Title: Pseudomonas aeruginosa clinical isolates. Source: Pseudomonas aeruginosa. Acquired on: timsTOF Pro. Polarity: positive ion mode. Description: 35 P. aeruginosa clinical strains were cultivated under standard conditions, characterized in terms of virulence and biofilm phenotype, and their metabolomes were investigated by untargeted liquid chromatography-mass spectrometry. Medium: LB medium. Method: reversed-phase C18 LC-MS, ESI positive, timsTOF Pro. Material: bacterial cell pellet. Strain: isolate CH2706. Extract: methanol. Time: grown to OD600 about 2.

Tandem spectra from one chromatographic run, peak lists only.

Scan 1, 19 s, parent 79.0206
strong (>30%): 63.9973 79.0205
medium (5-30%): 46.9940 48.9746 61.0107 62.0183 62.9899
weak (<5%): 45.9863 48.0037 49.0054 51.0230 64.0322 64.3915 64.9688 77.0383

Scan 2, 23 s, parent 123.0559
strong (>30%): 78.0348 79.0541 80.0492 96.0444 123.0570
medium (5-30%): 53.0369 94.0693 98.9956 106.0303

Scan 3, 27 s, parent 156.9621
strong (>30%): 72.9856 79.0205 106.9919 116.9754
medium (5-30%): 55.0532 58.9686 60.9854 63.0019 74.9295 78.9849 88.9512 88.9817 88.9928 100.9898 112.0909 116.9356 125.0013 134.9875 138.9495
weak (<5%): 95.0854

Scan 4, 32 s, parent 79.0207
strong (>30%): 63.9972 79.0204
medium (5-30%): 46.9942 61.0101
weak (<5%): 48.9728 60.9731 62.0184 62.9889

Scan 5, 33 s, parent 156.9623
strong (>30%): 72.9865 79.0208 116.9768
medium (5-30%): 60.9748 60.9853 69.0709 78.9834 88.9510 88.9840 88.9942 96.9886 97.0102 106.9909 125.0028 130.0665 138.9494
weak (<5%): 46.9984 61.0139 106.9556

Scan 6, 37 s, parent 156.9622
strong (>30%): 60.9858 72.9866 79.0211 116.9767
medium (5-30%): 63.9985 78.9837 78.9956 88.9937 105.0452 106.9656 106.9913 106.9961 114.0133 114.9546 138.9638
weak (<5%): 88.9804 117.9625 138.9525

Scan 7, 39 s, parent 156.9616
strong (>30%): 72.9857 79.0201 116.9769
medium (5-30%): 63.0010 63.9976 78.9836 106.9638 106.9922 139.9512 156.9609
weak (<5%): 46.9939 70.0290 74.0415 78.0341 79.0531 88.9807 93.0583 95.0887 130.0658 134.9870 140.0783 148.9456

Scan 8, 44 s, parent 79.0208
strong (>30%): 63.9972 79.0208
medium (5-30%): 46.9941 61.0104 62.0182
weak (<5%): 48.9740 60.9737 62.9893 64.9963

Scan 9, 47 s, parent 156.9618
strong (>30%): 72.9860 116.9766
medium (5-30%): 54.9858 60.9870 63.9977 67.0533 69.9833 77.0372 78.9860 79.0225 84.0797 88.9903 96.9990 100.9934 102.0453 102.9561 106.9943 117.9322 130.0639 138.9509 156.9610
weak (<5%): 104.9771

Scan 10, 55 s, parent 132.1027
strong (>30%): 86.0958
medium (5-30%): 51.9401 56.9650 60.0554 62.9816 69.0697 86.9368 90.9882 117.9458 118.9932

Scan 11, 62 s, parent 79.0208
strong (>30%): 63.9970 79.0212
medium (5-30%): 46.9944 48.9733 61.0102 62.0171 62.9891
weak (<5%): 45.9855 47.9658 60.9741 61.9476 62.0304 64.9684 65.4791 72.9910 74.4846

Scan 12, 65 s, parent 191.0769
strong (>30%): 110.0101 191.0776
medium (5-30%): 79.9370 84.0797 84.9595 105.9623 130.0878 149.9510 156.0783 172.0916
weak (<5%): 145.8811 172.8646

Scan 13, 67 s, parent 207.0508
strong (>30%): 80.9480
medium (5-30%): 79.0170 82.9462 84.0452 111.0623 138.9066 138.9664 140.8745 142.0871 146.0802 189.1190 207.0519

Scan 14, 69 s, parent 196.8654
strong (>30%): 80.9476
medium (5-30%): 82.9451 107.0596

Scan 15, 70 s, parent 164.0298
strong (>30%): 62.9813 120.0046
medium (5-30%): 90.9764 96.9207 100.0766 147.0042 164.0297
weak (<5%): 124.1122

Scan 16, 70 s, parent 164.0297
strong (>30%): 62.9812 120.0032
medium (5-30%): 164.0297
weak (<5%): 96.9194 98.0964 146.0802

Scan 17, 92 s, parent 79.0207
strong (>30%): 63.9973 79.0209
medium (5-30%): 46.9945 48.9736 61.0102 62.0179
weak (<5%): 60.4798 60.9748 62.0318 62.9906 64.9689 64.9982

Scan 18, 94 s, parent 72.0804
strong (>30%): 55.0552 57.0573 72.0808
medium (5-30%): 53.0403 56.0588 67.9893
weak (<5%): 56.0506 56.4819

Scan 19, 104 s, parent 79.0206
strong (>30%): 63.9972
medium (5-30%): 48.9731 62.0171 79.0209
weak (<5%): 46.9946 61.0102 62.9888 64.9991

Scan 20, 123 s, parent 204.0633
strong (>30%): 86.0956
medium (5-30%): 56.0476 57.0574 58.9953 60.0432 60.9915 70.0657 76.0194 85.0094 87.1003 90.0428 102.0361 102.0538 104.0167 105.0456 113.0719 123.0738 130.0646 136.9317 156.0784 185.0730 186.0757

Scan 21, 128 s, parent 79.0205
strong (>30%): 63.9972 79.0217
medium (5-30%): 46.9940 47.9657 48.9748 61.0114 62.9898
weak (<5%): 60.9865

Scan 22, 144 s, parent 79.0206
strong (>30%): 63.9973 79.0209
medium (5-30%): 46.9943 61.0102
weak (<5%): 45.9865 48.9730 60.9756 62.0179 62.9903

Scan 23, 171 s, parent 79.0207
strong (>30%): 63.9973 79.0206
medium (5-30%): 46.9943 48.9738 61.0105 62.9901
weak (<5%): 45.9882 51.0218 60.9744 62.0181 64.9684

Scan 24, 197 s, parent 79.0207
strong (>30%): 63.9974 79.0208
medium (5-30%): 46.9938 61.0103 62.0181
weak (<5%): 48.9737 60.9752 62.9890 64.9964

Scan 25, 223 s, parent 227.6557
strong (>30%): 70.0646
medium (5-30%): 71.0678 77.0380 84.0820 86.0956 98.0602 120.0819 130.0854 147.1121 153.0650
weak (<5%): 56.0487 67.0489 69.0687 70.0268 79.9790 84.0435 93.0684 97.0747 97.9681 154.0532 160.0826 178.0448

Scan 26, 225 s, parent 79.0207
strong (>30%): 63.9976 79.0204
medium (5-30%): 51.0217 61.0103 62.0186 62.9886 77.0394
weak (<5%): 46.9944 47.9087 50.0137 52.0307 53.0395 60.9723 61.9452 64.9698 74.0148

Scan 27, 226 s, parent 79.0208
strong (>30%): 63.9971 79.0211
medium (5-30%): 46.9938 50.0150 51.0224 61.0106 62.0175 62.9890 77.0388
weak (<5%): 45.9807 48.9730 50.0233 64.9999

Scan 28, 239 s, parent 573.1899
strong (>30%): 136.0618 298.0895
medium (5-30%): 97.0280 226.0680 299.0938
weak (<5%): 84.0378 84.0816 86.0951 87.0542 98.0317 112.0509 130.0484 137.0632 140.0022 187.1119 208.0647 227.0717 236.1077 250.0881 254.1615 298.1150 449.7154

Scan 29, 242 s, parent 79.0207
strong (>30%): 63.9973 79.0210
medium (5-30%): 48.9738 61.0101 62.0182
weak (<5%): 45.9868 46.9942 51.0227 62.9894

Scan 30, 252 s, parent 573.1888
strong (>30%): 136.0618 298.0900
medium (5-30%): 97.0281 226.0683 299.0937
weak (<5%): 69.0319 70.0647 82.0651 83.0098 98.0300 119.0352 125.0697 131.0488 137.0645 138.0529 178.0600 227.0650 250.0958 258.1425 297.1558 300.0946 348.0599

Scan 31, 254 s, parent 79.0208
strong (>30%): 63.9974 79.0208
medium (5-30%): 48.9744 61.0100 62.0181
weak (<5%): 45.9862 46.9949 47.9647 60.4799 60.9734 62.9902 64.9996 69.4897

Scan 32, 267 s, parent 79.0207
strong (>30%): 63.9973 79.0207
medium (5-30%): 61.0101 62.0183 62.9895
weak (<5%): 45.9856 46.9938 48.9735 60.9740

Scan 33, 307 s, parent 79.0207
strong (>30%): 63.9975 79.0210
medium (5-30%): 61.0104 62.9895
weak (<5%): 45.9862 46.9941 47.9646 48.9738 60.9747 62.0179

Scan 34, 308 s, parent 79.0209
strong (>30%): 63.9970 79.0203
medium (5-30%): 46.9936 61.0101 62.0179 62.9892
weak (<5%): 48.9737 59.9653 60.4798 67.9934

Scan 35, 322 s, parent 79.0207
strong (>30%): 63.9973 79.0207
medium (5-30%): 46.9950 48.9734 61.0102 62.9896
weak (<5%): 47.9652 61.9822 62.0191 64.1738 64.9949 65.4784

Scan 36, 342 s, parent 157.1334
strong (>30%): 105.0443 116.9769 130.0643
medium (5-30%): 60.9723 60.9866 63.0020 72.9855 77.0374 78.9821 78.9975 79.0195 85.0826 88.9800 88.9922 102.0441 103.0572 106.0470 106.9934 128.0488 129.0597 131.0674 155.0586

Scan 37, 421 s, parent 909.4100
strong (>30%): 70.0646 215.1390
medium (5-30%): 84.0437 216.1417 455.2138 456.2169
weak (<5%): 71.0678 72.0794 102.0551 130.0501 167.0811 169.1343 181.0981 195.0760 241.0804 338.1342 409.2089 437.2029

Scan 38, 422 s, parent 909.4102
strong (>30%): 70.0645 215.1393
medium (5-30%): 84.0438 216.1427 455.2129 456.2166
weak (<5%): 71.0678 102.0544 129.0665 167.0815 169.1344 181.0972 195.0762 213.0888 217.1192 338.1367 437.2023 457.2167

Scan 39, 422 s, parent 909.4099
strong (>30%): 70.0644 215.1391
medium (5-30%): 84.0442 216.1422 455.2140
weak (<5%): 71.0681 102.0554 167.0814 169.1341 181.0971 195.0760 213.0873 217.1181 217.1436 241.0843 338.1353 437.2048 456.2153

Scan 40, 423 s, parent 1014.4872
strong (>30%): 217.1185
medium (5-30%): 70.0646 86.0961 203.1031 218.1220 231.0981 560.2924 561.2963
weak (<5%): 101.0709 140.0710 159.0760 168.0655 185.0926 204.1063 330.2036 344.1826

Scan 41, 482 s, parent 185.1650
strong (>30%): 55.0555 83.0849 115.0526 116.0574 117.0602 142.0625 143.0667
medium (5-30%): 56.9624 65.0371 75.0244 79.0193 86.0961 89.0396 101.1063 102.0459 116.0439 118.0637 141.0518 158.1192 168.0690 169.0678 182.0766

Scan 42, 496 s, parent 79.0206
strong (>30%): 63.9973 79.0200
medium (5-30%): 46.9945 48.9732 61.0103 62.9896
weak (<5%): 45.9863 60.9869 62.0170 64.4309 64.9677 72.9900

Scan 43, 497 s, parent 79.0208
strong (>30%): 63.9970 79.0206
medium (5-30%): 45.9857 46.9935 48.9727 62.0182
weak (<5%): 58.9947 61.0109 62.9892

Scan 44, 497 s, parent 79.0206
strong (>30%): 63.9972
medium (5-30%): 46.9944 48.9732 62.0186 62.9891 79.0210
weak (<5%): 45.9864 59.9653 61.0088 64.3610 64.4161 64.9697

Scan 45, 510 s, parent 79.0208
strong (>30%): 63.9971
medium (5-30%): 46.9945 48.9741 61.0108 62.0194 62.9891 79.0206
weak (<5%): 46.1994 47.1649 47.9984 60.9733 64.7756 64.9978

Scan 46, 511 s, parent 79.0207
strong (>30%): 63.9972
medium (5-30%): 46.9945 48.9739 61.0102 62.9908 79.0214
weak (<5%): 47.0419 51.4737 62.0186 64.3593 64.5484

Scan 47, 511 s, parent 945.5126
strong (>30%): 70.0649 115.0861 226.1177 468.2440 472.2381 753.3729 754.3758
medium (5-30%): 129.1018 198.1240 213.0884 230.1123 243.1348 339.2022 340.2048 351.2053 355.1607 469.2484 473.2423 507.2553 581.3247 636.2983 755.3887

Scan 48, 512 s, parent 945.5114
strong (>30%): 70.0645 226.1183 355.1622 455.2144 468.2457 472.2408 636.2954 753.3715 754.3787
medium (5-30%): 84.0436 115.0864 129.1009 198.1238 212.1037 227.1015 230.1137 339.2021 507.2572 568.8362 581.3297 582.3318 637.2927

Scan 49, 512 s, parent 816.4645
strong (>30%): 70.0647 183.1495 226.1186 266.1131 351.2030 379.1977 496.2769 497.2802
medium (5-30%): 71.0678 86.0956 115.0874 129.1031 183.0759 198.1244 213.0874 230.1139 339.2028 352.2047 380.2005 440.2485 468.2454 478.2645

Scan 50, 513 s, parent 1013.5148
strong (>30%): 306.1061 518.2579
medium (5-30%): 70.0643 373.1834 419.1906 519.2596
weak (<5%): 71.0692 72.0805 86.0964 129.1047 136.0750 141.0999 209.0518 251.1354 305.1196 307.1081 308.1580 351.2044 374.1861 420.1933 421.1984 520.2640

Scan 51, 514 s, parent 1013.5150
strong (>30%): 306.1059 518.2571
medium (5-30%): 70.0645 307.1083 373.1845 419.1894 519.2612
weak (<5%): 84.0794 86.0955 110.0725 127.0866 195.0766 209.0530 287.1107 305.1216 308.1579 351.2069 374.1878 418.2071 420.1929 472.2359 520.2626

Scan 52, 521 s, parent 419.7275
strong (>30%): 70.0646
medium (5-30%): 155.0820 183.1495 217.1340 230.1138
weak (<5%): 71.0681 86.0959 110.0719 116.0704 120.0808 127.0873 133.0602 136.0770 138.1274 197.0920 212.1027 213.0871 240.1720 245.1306 252.1347 337.2232 399.2044

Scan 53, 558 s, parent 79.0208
strong (>30%): 63.9975
medium (5-30%): 46.9942 48.9728 61.0106 79.0207
weak (<5%): 45.9732 45.9860 49.9726 62.0180 62.9894

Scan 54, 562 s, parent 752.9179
strong (>30%): 215.1393
medium (5-30%): 70.0648 173.1280 183.1493 216.1435 226.1191 316.1874 340.1621 453.2455 635.3511 653.3609 654.3619
weak (<5%): 74.0594 86.0956 115.0869 198.1237 211.1448 229.1556 636.3455 743.9126 744.4069 752.9178

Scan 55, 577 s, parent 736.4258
strong (>30%): 70.0646 213.1235
medium (5-30%): 72.0803 86.0956 116.0699 200.1391 211.1435 214.1268
weak (<5%): 74.0593 101.0722 141.1038 183.1486 197.1290 228.1342 229.1557 230.1140 308.1980 312.1903 516.8066 630.3638 630.8711 631.3678

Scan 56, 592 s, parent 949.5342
strong (>30%): 213.1235
medium (5-30%): 70.0650 116.0715 197.1287 214.1267 226.1178 244.1319 340.1595 425.2498 453.2428 537.3046 638.3472 653.3569 842.9753 843.4708
weak (<5%): 169.1347 199.1072 212.1041 292.1240 409.2449 654.3586 949.5342

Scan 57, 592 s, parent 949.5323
strong (>30%): 213.1235
medium (5-30%): 70.0644 197.1279 214.1272 340.1630 638.3445 653.3611 654.3657 842.9747 843.4789 949.5365
weak (<5%): 116.0718 169.1325 211.1443 226.1190 312.1909 425.2526 620.3393 843.9809 905.5443 947.7215 947.9741

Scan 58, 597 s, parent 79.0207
strong (>30%): 63.9975 79.0210
medium (5-30%): 46.9941 48.9739 61.0111 62.0181 62.9897
weak (<5%): 45.9872 47.9668 63.8431 64.9690 64.9977

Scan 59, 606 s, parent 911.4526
strong (>30%): 911.4539
medium (5-30%): 70.0645 195.0743 292.1274 439.1947 501.2483 536.2471
weak (<5%): 72.0797 136.0747 257.1281 291.1413 354.1796 359.2047 375.1298 405.2108 465.1766 490.2411 493.2047 494.2029 502.2502 534.2330 798.3736

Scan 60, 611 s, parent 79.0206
strong (>30%): 63.9975
medium (5-30%): 46.9943 47.9653 48.9734 61.0103 62.9901 79.0207
weak (<5%): 47.0229 62.0107 62.0213 62.5228 63.8499 64.0697 64.4278 64.5030 72.9361

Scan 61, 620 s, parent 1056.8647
strong (>30%): 70.0642 126.0562 186.0746 204.0897 245.1145 828.4088
medium (5-30%): 168.0680 205.0917 230.1133 274.0933 366.1433 550.2931 567.2945 583.3207 653.3551 686.8201 827.4228 832.0657 906.4851 917.4827 954.1706 1054.9868

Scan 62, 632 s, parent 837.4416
strong (>30%): 230.1133 837.4451
medium (5-30%): 70.0646 84.0431 86.0949 110.0732 119.0808 120.0812 129.1048 139.0860 181.1362 183.1486 195.0759 197.1295 199.1068 223.1526 229.1527 344.1813 672.8721 725.4166 726.4084 828.4345

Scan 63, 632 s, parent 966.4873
strong (>30%): 966.4913
medium (5-30%): 70.0650 86.0948 97.0270 110.0711 113.1065 141.1023 158.1009 167.0836 183.1488 185.0924 211.1438 212.1015 213.1223 217.0819 226.1187 229.1530 245.1264 275.0909 486.2793 534.2150 906.5258
